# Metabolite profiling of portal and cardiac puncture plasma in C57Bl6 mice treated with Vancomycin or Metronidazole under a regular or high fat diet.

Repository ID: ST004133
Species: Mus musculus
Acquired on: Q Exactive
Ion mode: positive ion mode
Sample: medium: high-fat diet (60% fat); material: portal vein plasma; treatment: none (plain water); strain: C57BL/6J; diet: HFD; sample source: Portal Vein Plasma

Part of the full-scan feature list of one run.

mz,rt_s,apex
223.987,312,2.7e5
653.458,313,2.3e6
533.715,313,5.8e5
320.094,313,3.1e5
534.383,313,2.7e5
791.552,313,2.1e5
544.384,313,2.1e6
634.432,313,3.4e5
435.810,313,2.8e5
85.039,313,2.5e5
654.962,313,2.5e5
74.096,314,1.6e6
514.368,314,7.3e5
273.046,314,2.5e5
81.025,314,5.5e5
284.204,314,3.4e5
762.531,314,5.4e5
258.076,314,2.8e5
435.308,315,5.2e5
280.148,315,3.0e5
143.153,315,2.8e5
624.437,315,2.8e6
653.959,315,1.8e6
74.096,315,1.8e6
515.363,315,1.2e6
733.512,315,9.7e5
260.073,315,8.0e5
495.020,315,6.3e5
763.033,315,4.1e5
238.092,315,2.9e5
625.941,315,2.7e5
576.391,316,4.2e5
516.367,316,2.5e5
625.440,317,7.4e5
261.092,317,3.2e5
567.736,317,3.2e5
492.090,317,2.6e5
456.314,317,2.2e5
596.420,317,6.0e5
549.059,317,2.5e5
